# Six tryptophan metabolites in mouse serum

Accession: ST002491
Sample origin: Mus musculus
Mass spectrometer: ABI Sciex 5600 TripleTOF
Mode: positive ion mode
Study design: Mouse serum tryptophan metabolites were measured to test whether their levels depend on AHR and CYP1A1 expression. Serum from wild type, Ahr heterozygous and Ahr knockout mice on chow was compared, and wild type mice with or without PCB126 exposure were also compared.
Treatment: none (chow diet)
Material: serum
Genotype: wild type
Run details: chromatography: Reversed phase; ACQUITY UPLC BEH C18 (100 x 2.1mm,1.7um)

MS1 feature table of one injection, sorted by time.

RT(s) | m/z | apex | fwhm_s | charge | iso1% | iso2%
741 | 392.2272 | 4.9e2 | 60 | - | - | -
741 | 475.2877 | 4.8e2 | 23 | - | - | -
741 | 469.1834 | 3.7e2 | 21 | - | - | -
743 | 595.3443 | 2.2e3 | 8 | - | - | -
743 | 594.3542 | 1.3e3 | 10 | - | - | -
743 | 550.3294 | 1.1e3 | 23 | - | - | -
743 | 528.3139 | 1.0e3 | 16 | - | - | -
743 | 501.3071 | 5.3e2 | 8 | - | - | -
743 | 269.1332 | 5.1e2 | 31 | - | - | -
743 | 237.1836 | 4.5e2 | 34 | - | - | -
743 | 481.8147 | 4.4e2 | 13 | - | - | -
743 | 295.1501 | 3.9e2 | 13 | - | - | -
743 | 225.1837 | 3.1e2 | 21 | - | - | -
743 | 311.2122 | 2.2e2 | 18 | - | - | -
746 | 237.1472 | 2.5e3 | 13 | - | - | -
746 | 476.2802 | 6.9e2 | 18 | - | - | -
746 | 211.1674 | 2.6e2 | 18 | - | - | -
749 | 469.3269 | 1.5e3 | 10 | - | - | -
749 | 387.1783 | 1.4e3 | 13 | - | - | -
749 | 431.3128 | 7.9e2 | 10 | - | - | -
749 | 591.3673 | 6.0e2 | 10 | - | - | -
749 | 409.2184 | 5.9e2 | 16 | - | - | -
751 | 457.3281 | 2.1e3 | 16 | - | - | -
751 | 213.1084 | 1.1e3 | 44 | - | - | -
751 | 331.1873 | 1.0e3 | 8 | - | - | -
751 | 335.1827 | 1.0e3 | 10 | - | - | -
751 | 520.2681 | 8.7e2 | 28 | - | - | -
751 | 321.1650 | 8.7e2 | 10 | - | - | -
751 | 345.1444 | 6.5e2 | 23 | - | - | -
751 | 349.1981 | 5.5e2 | 49 | - | - | -
751 | 553.2101 | 5.1e2 | 23 | - | - | -
751 | 229.1981 | 5.0e2 | 18 | - | - | -
751 | 118.0853 | 4.8e2 | 70 | - | - | -
751 | 537.2624 | 4.4e2 | 21 | - | - | -
751 | 235.1293 | 4.4e2 | 18 | - | - | -
751 | 569.2904 | 4.3e2 | 26 | - | - | -
751 | 69.9934 | 4.2e2 | 41 | - | - | -
751 | 554.2121 | 3.3e2 | 21 | - | - | -
751 | 548.3488 | 2.9e2 | 18 | - | - | -
754 | 517.3268 | 1.6e3 | 26 | - | - | -
754 | 377.2294 | 1.3e3 | 18 | - | - | -
754 | 369.2228 | 1.2e3 | 13 | - | - | -
754 | 397.3060 | 1.2e3 | 16 | - | - | -
754 | 293.1717 | 1.0e3 | 18 | - | - | -
754 | 281.1718 | 9.6e2 | 28 | - | - | -
754 | 495.3026 | 8.9e2 | 16 | - | - | -
754 | 329.2308 | 7.3e2 | 16 | - | - | -
754 | 539.2730 | 6.7e2 | 18 | - | - | -
754 | 291.1926 | 2.2e2 | 36 | - | - | -
756 | 471.2935 | 1.7e3 | 21 | - | - | -
756 | 263.1625 | 4.7e2 | 23 | - | - | -
756 | 546.2664 | 3.1e2 | 21 | - | - | -
759 | 557.3377 | 1.7e3 | 10 | - | - | -
759 | 489.3092 | 1.3e3 | 18 | - | - | -
759 | 511.3272 | 8.8e2 | 18 | - | - | -
759 | 467.2819 | 7.9e2 | 26 | - | - | -
759 | 379.2065 | 7.6e2 | 18 | - | - | -
759 | 620.8947 | 7.1e2 | 18 | - | - | -
759 | 576.3266 | 4.8e2 | 28 | - | - | -
759 | 303.1535 | 4.8e2 | 16 | - | - | -
759 | 513.3398 | 4.4e2 | 10 | - | - | -
759 | 299.1277 | 4.4e2 | 31 | - | - | -
759 | 395.2009 | 3.9e2 | 28 | - | - | -
759 | 321.2034 | 2.8e2 | 16 | - | - | -
762 | 401.1448 | 2.5e3 | 8 | - | - | -
762 | 390.2817 | 2.3e3 | 8 | - | - | -
762 | 455.3131 | 2.2e3 | 13 | 1 | 49 | -
762 | 414.3194 | 2.1e3 | 13 | - | - | -
762 | 353.1557 | 1.5e3 | 75 | - | - | -
762 | 337.1991 | 1.5e3 | 10 | - | - | -
762 | 442.1699 | 1.4e3 | 10 | - | - | -
762 | 362.2523 | 1.4e3 | 16 | - | - | -
762 | 535.3243 | 1.3e3 | 10 | - | - | -
762 | 305.1713 | 1.3e3 | 21 | - | - | -
762 | 491.2969 | 1.3e3 | 13 | - | - | -
762 | 441.3336 | 1.2e3 | 8 | - | - | -
762 | 473.3224 | 1.1e3 | 28 | - | - | -
762 | 354.1613 | 1.0e3 | 13 | - | - | -
762 | 251.1638 | 1.0e3 | 16 | - | - | -
762 | 398.1377 | 9.7e2 | 13 | - | - | -
762 | 478.2971 | 9.2e2 | 8 | - | - | -
762 | 189.1121 | 8.4e2 | 10 | - | - | -
762 | 645.3884 | 7.8e2 | 10 | - | - | -
762 | 598.8851 | 7.5e2 | 16 | - | - | -
762 | 479.2569 | 6.4e2 | 26 | - | - | -
762 | 320.1633 | 6.1e2 | 39 | - | - | -
762 | 162.0751 | 6.0e2 | 26 | - | - | -
762 | 278.6148 | 5.9e2 | 16 | - | - | -
762 | 488.8187 | 4.5e2 | 28 | - | - | -
762 | 459.2915 | 4.2e2 | 23 | - | - | -
762 | 233.1146 | 3.9e2 | 34 | - | - | -
764 | 335.2183 | 2.7e3 | 18 | - | - | -
764 | 525.2760 | 2.4e3 | 10 | - | - | -
764 | 511.2841 | 1.9e3 | 21 | - | - | -
764 | 271.1893 | 1.4e3 | 26 | - | - | -
764 | 309.2076 | 6.9e2 | 28 | - | - | -
764 | 279.1936 | 6.9e2 | 13 | - | - | -
764 | 297.2047 | 4.4e2 | 16 | - | - | -
767 | 223.1691 | 9.0e2 | 18 | - | - | -
769 | 241.1404 | 2.3e3 | 10 | - | - | -
769 | 384.2430 | 2.0e3 | 8 | - | - | -
769 | 447.3080 | 1.4e3 | 16 | - | - | -
769 | 655.3418 | 1.1e3 | 26 | - | - | -
769 | 488.3191 | 1.1e3 | 31 | - | - | -
769 | 629.3279 | 1.0e3 | 10 | - | - | -
769 | 495.2561 | 8.8e2 | 21 | - | - | -
769 | 351.2519 | 5.7e2 | 28 | - | - | -
769 | 468.2820 | 4.2e2 | 21 | - | - | -
769 | 235.1683 | 3.8e2 | 13 | - | - | -
772 | 540.3633 | 2.3e3 | 8 | - | - | -
772 | 526.2935 | 1.4e3 | 13 | - | - | -
772 | 253.1780 | 1.3e3 | 10 | - | - | -
772 | 350.2536 | 1.0e3 | 18 | - | - | -
772 | 423.2343 | 8.8e2 | 16 | - | - | -
772 | 431.3123 | 8.2e2 | 18 | - | - | -
772 | 725.4584 | 7.5e2 | 21 | - | - | -
772 | 521.2811 | 6.9e2 | 21 | - | - | -
772 | 463.2283 | 5.8e2 | 16 | - | - | -
772 | 674.4117 | 5.1e2 | 16 | - | - | -
772 | 389.2252 | 3.7e2 | 18 | - | - | -
774 | 587.3524 | 1.6e3 | 13 | - | - | -
774 | 434.2726 | 1.5e3 | 13 | - | - | -
774 | 608.3275 | 8.6e2 | 21 | - | - | -
774 | 373.1499 | 7.7e2 | 16 | - | - | -
777 | 505.3327 | 1.1e3 | 16 | - | - | -
777 | 469.2829 | 1.1e3 | 28 | - | - | -
777 | 637.4074 | 9.1e2 | 16 | - | - | -
777 | 506.3291 | 8.6e2 | 18 | - | - | -
777 | 549.3564 | 7.9e2 | 16 | - | - | -
777 | 597.3232 | 7.2e2 | 18 | - | - | -
777 | 319.2241 | 6.1e2 | 16 | - | - | -
777 | 266.1733 | 5.7e2 | 47 | - | - | -
777 | 500.3756 | 5.1e2 | 10 | - | - | -
777 | 352.2147 | 4.1e2 | 18 | - | - | -
777 | 365.2269 | 3.7e2 | 16 | - | - | -
777 | 332.2077 | 3.6e2 | 21 | - | - | -
780 | 267.1566 | 2.2e3 | 13 | - | - | -
780 | 265.1785 | 1.4e3 | 23 | - | - | -
780 | 534.3170 | 1.3e3 | 26 | - | - | -
780 | 634.3129 | 1.3e3 | 8 | - | - | -
780 | 538.2499 | 1.1e3 | 34 | - | - | -
780 | 558.2150 | 9.2e2 | 36 | - | - | -
780 | 225.1840 | 7.2e2 | 16 | - | - | -
780 | 329.2302 | 7.1e2 | 13 | - | - | -
780 | 331.1500 | 4.9e2 | 18 | - | - | -
780 | 594.2434 | 4.3e2 | 10 | - | - | -
780 | 247.1677 | 3.3e2 | 18 | - | - | -
780 | 693.4397 | 3.3e2 | 10 | - | - | -
782 | 281.1173 | 2.4e3 | 21 | - | - | -
782 | 403.2679 | 2.1e3 | 10 | - | - | -
782 | 556.2213 | 1.9e3 | 28 | - | - | -
782 | 484.2918 | 1.8e3 | 54 | - | - | -
782 | 295.1881 | 1.8e3 | 21 | - | - | -
782 | 554.2215 | 1.3e3 | 36 | - | - | -
782 | 595.2399 | 1.3e3 | 26 | - | - | -
782 | 490.2908 | 1.2e3 | 21 | - | - | -
782 | 999.5936 | 9.4e2 | 18 | - | - | -
782 | 282.1151 | 7.9e2 | 23 | - | - | -
782 | 279.1562 | 5.8e2 | 10 | - | - | -
785 | 317.1713 | 1.0e3 | 21 | - | - | -
785 | 277.1781 | 8.1e2 | 8 | - | - | -
785 | 504.3099 | 7.6e2 | 13 | - | - | -
787 | 167.0692 | 2.3e3 | 10 | - | - | -
787 | 279.2306 | 1.8e3 | 13 | - | - | -
787 | 297.2407 | 1.7e3 | 13 | - | - | -
787 | 351.2128 | 1.1e3 | 23 | - | - | -
787 | 513.3116 | 1.0e3 | 26 | - | - | -
787 | 539.2517 | 9.3e2 | 16 | - | - | -
787 | 487.3052 | 8.8e2 | 10 | - | - | -
787 | 601.2415 | 8.7e2 | 26 | - | - | -
787 | 509.2725 | 7.4e2 | 18 | - | - | -
787 | 209.1165 | 7.1e2 | 21 | - | - | -
787 | 423.2726 | 6.5e2 | 13 | - | - | -
790 | 409.2563 | 1.5e3 | 10 | - | - | -
790 | 871.5552 | 6.8e2 | 21 | - | - | -
790 | 827.5238 | 4.7e2 | 21 | - | - | -
793 | 325.1983 | 2.5e3 | 13 | - | - | -
793 | 560.3329 | 2.1e3 | 18 | - | - | -
793 | 695.4517 | 1.9e3 | 16 | - | - | -
793 | 739.4766 | 1.8e3 | 18 | - | - | -
793 | 611.3013 | 1.7e3 | 16 | - | - | -
793 | 783.5019 | 1.2e3 | 13 | - | - | -
793 | 549.3394 | 1.0e3 | 13 | - | - | -
793 | 331.1890 | 9.4e2 | 10 | - | - | -
793 | 311.2184 | 8.3e2 | 26 | - | - | -
793 | 291.1953 | 7.3e2 | 23 | - | - | -
793 | 611.3364 | 5.7e2 | 21 | - | - | -
793 | 335.1228 | 5.2e2 | 28 | - | - | -
793 | 115.9633 | 4.1e2 | 49 | - | - | -
795 | 651.4259 | 2.0e3 | 13 | - | - | -
795 | 646.4675 | 1.7e3 | 10 | - | - | -
795 | 602.4437 | 1.4e3 | 10 | - | - | -
795 | 608.4014 | 1.4e3 | 10 | - | - | -
795 | 98.9605 | 8.2e2 | 23 | - | - | -
795 | 371.1000 | 6.6e2 | 31 | - | - | -
798 | 563.3704 | 2.1e3 | 18 | - | - | -
798 | 536.3319 | 1.9e3 | 13 | - | - | -
798 | 705.3756 | 1.5e3 | 13 | - | - | -
798 | 385.2348 | 1.4e3 | 16 | - | - | -
798 | 558.4200 | 1.3e3 | 13 | - | - | -
798 | 561.8662 | 1.1e3 | 21 | 2 | 104 | -
800 | 395.2392 | 2.1e3 | 8 | - | - | -
800 | 517.8400 | 1.7e3 | 10 | - | - | -
800 | 249.1831 | 1.2e3 | 18 | - | - | -
800 | 539.8532 | 1.2e3 | 10 | - | - | -
800 | 608.3722 | 1.1e3 | 21 | - | - | -
800 | 126.9605 | 9.4e2 | 75 | - | - | -
800 | 520.8210 | 8.8e2 | 13 | - | - | -
800 | 583.8799 | 8.7e2 | 23 | - | - | -
803 | 498.3043 | 2.7e3 | 16 | - | - | -
803 | 361.2319 | 1.9e3 | 18 | - | - | -
803 | 495.8275 | 1.8e3 | 13 | - | - | -
803 | 346.1679 | 1.3e3 | 13 | - | - | -
803 | 487.3157 | 1.3e3 | 16 | - | - | -
803 | 474.3179 | 1.1e3 | 13 | - | - | -
803 | 122.0955 | 8.6e2 | 83 | - | - | -
803 | 323.2199 | 7.5e2 | 18 | - | - | -
806 | 625.3151 | 2.3e3 | 10 | - | - | -
806 | 836.5856 | 1.9e3 | 16 | - | - | -
806 | 885.5704 | 1.8e3 | 10 | - | - | -
806 | 451.8010 | 1.2e3 | 10 | - | - | -
806 | 678.9401 | 1.1e3 | 18 | 2 | 113 | -
806 | 603.5273 | 8.9e2 | 21 | - | - | -
808 | 471.3079 | 1.9e3 | 16 | - | - | -
808 | 637.3925 | 1.4e3 | 21 | - | - | -
808 | 483.3643 | 8.5e2 | 31 | - | - | -
811 | 293.2096 | 1.7e3 | 23 | - | - | -
813 | 568.8743 | 2.6e3 | 10 | - | - | -
813 | 704.5097 | 2.5e3 | 10 | - | - | -
813 | 590.8861 | 2.3e3 | 18 | 2 | 70 | -
813 | 527.3578 | 2.2e3 | 18 | - | - | -
813 | 787.5991 | 1.7e3 | 18 | - | - | -
813 | 612.9025 | 1.4e3 | 13 | - | - | -
813 | 505.3443 | 1.3e3 | 26 | - | - | -
813 | 615.3778 | 1.1e3 | 21 | - | - | -
813 | 317.2082 | 1.1e3 | 31 | - | - | -
813 | 122.9631 | 8.2e2 | 39 | - | - | -
816 | 761.5841 | 2.6e3 | 16 | - | - | -
816 | 660.4852 | 2.5e3 | 13 | - | - | -
816 | 593.3667 | 2.4e3 | 21 | - | - | -
816 | 459.3048 | 2.1e3 | 10 | - | - | -
816 | 707.9629 | 1.6e3 | 16 | - | - | -
819 | 481.3245 | 1.9e3 | 10 | - | - | -
824 | 439.2746 | 2.1e3 | 13 | - | - | -
824 | 492.3477 | 1.9e3 | 10 | - | - | -
829 | 534.3659 | 2.6e3 | 18 | - | - | -
829 | 717.4468 | 2.3e3 | 16 | - | - | -
842 | 563.3875 | 2.7e3 | 21 | - | - | -
842 | 527.3239 | 1.6e3 | 28 | - | - | -
842 | 788.5111 | 1.5e3 | 16 | - | - | -
842 | 83.9957 | 1.4e3 | 21 | - | - | -
844 | 702.4401 | 2.3e3 | 16 | - | - | -
844 | 541.3738 | 2.2e3 | 13 | - | - | -
844 | 571.9021 | 1.9e3 | 10 | - | - | -
844 | 680.4623 | 1.9e3 | 21 | - | - | -
847 | 550.3908 | 2.0e3 | 10 | - | - | -
850 | 480.3396 | 2.6e3 | 18 | - | - | -
850 | 635.4314 | 2.3e3 | 16 | - | - | -
850 | 519.8648 | 2.3e3 | 10 | - | - | -
850 | 549.8905 | 1.5e3 | 16 | - | - | -
850 | 531.3558 | 1.4e3 | 26 | - | - | -
850 | 669.4399 | 1.4e3 | 16 | - | - | -
852 | 636.4358 | 2.6e3 | 13 | - | - | -
852 | 527.8758 | 2.3e3 | 13 | - | - | -
852 | 517.3551 | 2.1e3 | 10 | - | - | -
852 | 647.9246 | 1.9e3 | 10 | - | - | -
852 | 667.4645 | 1.8e3 | 18 | - | - | -
852 | 536.3888 | 1.3e3 | 21 | - | - | -
852 | 503.3435 | 9.8e2 | 18 | - | - | -
857 | 614.9242 | 1.8e3 | 26 | - | - | -
857 | 494.8391 | 1.8e3 | 18 | - | - | -
857 | 519.8298 | 1.5e3 | 18 | - | - | -
860 | 598.2608 | 2.5e3 | 10 | - | - | -
860 | 764.4895 | 1.6e3 | 26 | - | - | -
860 | 507.3205 | 1.4e3 | 18 | - | - | -
865 | 298.3105 | 2.4e3 | 21 | - | - | -
865 | 581.8948 | 2.3e3 | 16 | - | - | -
865 | 391.2810 | 2.2e3 | 21 | - | - | -
865 | 750.9987 | 1.9e3 | 21 | - | - | -
865 | 591.2648 | 1.8e3 | 28 | - | - | -
865 | 753.4817 | 1.5e3 | 21 | - | - | -
868 | 534.3475 | 2.4e3 | 23 | - | - | -
868 | 486.3273 | 2.4e3 | 21 | - | - | -
868 | 731.4906 | 2.3e3 | 18 | - | - | -
868 | 731.9660 | 2.0e3 | 18 | - | - | -
868 | 609.4378 | 1.8e3 | 16 | - | - | -
868 | 122.9632 | 9.7e2 | 62 | - | - | -
870 | 571.3616 | 2.6e3 | 18 | - | - | -
870 | 559.3733 | 2.6e3 | 13 | - | - | -
870 | 726.5120 | 7.9e2 | 18 | - | - | -
873 | 537.3605 | 2.1e3 | 23 | - | - | -
873 | 804.5138 | 1.8e3 | 18 | - | - | -
873 | 643.9414 | 9.7e2 | 18 | - | - | -
875 | 578.2739 | 2.3e3 | 18 | - | - | -
875 | 626.2754 | 1.1e3 | 13 | - | - | -
875 | 576.2727 | 1.0e3 | 16 | - | - | -
878 | 621.9354 | 2.5e3 | 18 | - | - | -
878 | 339.1822 | 1.8e3 | 13 | - | - | -
878 | 525.3262 | 5.5e2 | 21 | - | - | -
881 | 760.4846 | 2.5e3 | 21 | 2 | 72 | -
881 | 624.2770 | 2.4e3 | 16 | - | - | -
881 | 758.0060 | 2.2e3 | 16 | 1 | 32 | -
881 | 654.9353 | 2.1e3 | 13 | - | - | -
881 | 839.5708 | 1.3e3 | 21 | - | - | -
881 | 314.0337 | 1.2e3 | 16 | - | - | -
881 | 780.0211 | 1.2e3 | 23 | - | - | -
883 | 777.5417 | 2.1e3 | 10 | - | - | -
883 | 494.3294 | 2.1e3 | 8 | - | - | -
883 | 643.4459 | 2.0e3 | 18 | - | - | -
883 | 632.9260 | 1.9e3 | 18 | 2 | 100 | -
883 | 398.2204 | 1.9e3 | 13 | - | - | -
883 | 515.3453 | 1.8e3 | 18 | - | - | -
883 | 610.4063 | 1.6e3 | 28 | - | - | -
883 | 543.3183 | 1.6e3 | 18 | - | - | -
883 | 321.2409 | 1.4e3 | 13 | - | - | -
883 | 512.3125 | 9.9e2 | 18 | - | - | -
883 | 629.9440 | 9.4e2 | 10 | 2 | 85 | -
886 | 735.9930 | 2.6e3 | 18 | - | - | -
886 | 413.2626 | 1.5e3 | 16 | - | - | -
886 | 512.8687 | 1.3e3 | 13 | - | - | -
886 | 464.3084 | 1.1e3 | 23 | - | - | -
886 | 431.2773 | 1.1e3 | 26 | - | - | -
888 | 485.3195 | 2.4e3 | 10 | - | - | -
888 | 591.3836 | 1.4e3 | 8 | - | - | -
888 | 795.5387 | 1.3e3 | 8 | - | - | -
888 | 738.9734 | 1.2e3 | 16 | - | - | -
888 | 568.3373 | 1.1e3 | 44 | - | - | -
888 | 795.6055 | 7.5e2 | 41 | - | - | -
888 | 616.9444 | 6.9e2 | 13 | - | - | -
888 | 949.7664 | 5.7e2 | 21 | - | - | -
891 | 716.4596 | 2.4e3 | 21 | 2 | 78 | -
891 | 580.3587 | 2.3e3 | 10 | - | - | -
891 | 599.8875 | 2.1e3 | 21 | - | - | -
891 | 713.9799 | 2.1e3 | 18 | 2 | 78 | -
891 | 504.8270 | 1.3e3 | 18 | - | - | -
891 | 493.3368 | 1.1e3 | 16 | - | - | -
891 | 813.6163 | 1.1e3 | 57 | - | - | -
891 | 577.5186 | 1.0e3 | 13 | - | - | -
891 | 928.7272 | 8.9e2 | 36 | - | - | -
891 | 733.5128 | 8.7e2 | 18 | - | - | -
891 | 562.0351 | 8.5e2 | 23 | - | - | -
891 | 831.5542 | 8.0e2 | 10 | - | - | -
891 | 711.5004 | 6.4e2 | 10 | - | - | -
891 | 834.0371 | 6.2e2 | 18 | - | - | -
891 | 483.6490 | 5.8e2 | 10 | - | - | -
891 | 790.5877 | 4.6e2 | 10 | - | - | -
894 | 588.3948 | 1.8e3 | 23 | - | - | -
894 | 502.3473 | 1.2e3 | 18 | - | - | -
894 | 594.4284 | 1.0e3 | 10 | - | - | -
894 | 705.4643 | 9.8e2 | 28 | - | - | -
896 | 482.3142 | 2.4e3 | 13 | 2 | 37 | -
896 | 577.4012 | 9.9e2 | 13 | - | - | -
896 | 585.9186 | 7.6e2 | 21 | - | - | -
896 | 479.8343 | 7.6e2 | 18 | - | - | -
896 | 465.3556 | 6.8e2 | 23 | - | - | -
899 | 694.4460 | 2.2e3 | 23 | 2 | 80 | -
899 | 691.9664 | 1.8e3 | 23 | 2 | 135 | -
899 | 689.4907 | 1.1e3 | 34 | - | - | -
899 | 349.2732 | 9.8e2 | 13 | - | - | -
899 | 809.0423 | 9.4e2 | 16 | 2 | 111 | -
899 | 281.2479 | 8.1e2 | 23 | - | - | -
901 | 747.5056 | 2.3e3 | 8 | - | - | -
901 | 612.2784 | 1.7e3 | 13 | - | - | -
901 | 566.3766 | 1.2e3 | 31 | - | - | -
901 | 941.6371 | 1.2e3 | 13 | - | - | -
901 | 787.0228 | 1.2e3 | 16 | 2 | 77 | -
901 | 729.5601 | 1.0e3 | 39 | - | - | -
901 | 658.9638 | 8.1e2 | 10 | - | - | -
901 | 681.4799 | 6.9e2 | 10 | - | - | -
901 | 566.8880 | 6.8e2 | 28 | - | - | -
901 | 615.4066 | 6.8e2 | 13 | - | - | -
904 | 661.4506 | 2.3e3 | 18 | 1 | 43 | -
904 | 556.3605 | 2.3e3 | 8 | - | - | -
904 | 785.5881 | 2.1e3 | 16 | - | - | -
904 | 555.3912 | 1.9e3 | 16 | - | - | -
904 | 717.4608 | 1.8e3 | 23 | - | - | -
904 | 382.2715 | 1.6e3 | 13 | - | - | -
904 | 685.4351 | 1.5e3 | 18 | - | - | -
904 | 563.6856 | 1.5e3 | 21 | - | - | -
904 | 250.1770 | 1.5e3 | 39 | - | - | -
904 | 796.6094 | 1.5e3 | 23 | - | - | -
904 | 705.9726 | 1.4e3 | 23 | - | - | -
904 | 485.3087 | 1.4e3 | 16 | - | - | -
904 | 751.5131 | 1.3e3 | 26 | - | - | -
904 | 707.1685 | 1.3e3 | 28 | - | - | -
904 | 562.3682 | 1.2e3 | 16 | - | - | -
904 | 547.0209 | 1.2e3 | 23 | - | - | -
904 | 649.4466 | 1.2e3 | 21 | - | - | -
904 | 811.5175 | 1.2e3 | 16 | 2 | 63 | -
904 | 283.2619 | 1.1e3 | 23 | - | - | -
904 | 943.7159 | 1.1e3 | 39 | - | - | -
904 | 718.5633 | 1.1e3 | 49 | - | - | -
904 | 671.4778 | 1.1e3 | 18 | - | - | -
904 | 563.9016 | 1.0e3 | 16 | - | - | -
904 | 727.4669 | 9.9e2 | 23 | - | - | -
904 | 651.4560 | 9.4e2 | 21 | - | - | -
904 | 651.5104 | 9.4e2 | 23 | - | - | -
904 | 544.2677 | 9.2e2 | 16 | - | - | -
904 | 715.5444 | 9.1e2 | 39 | - | - | -
904 | 471.3180 | 9.1e2 | 21 | - | - | -
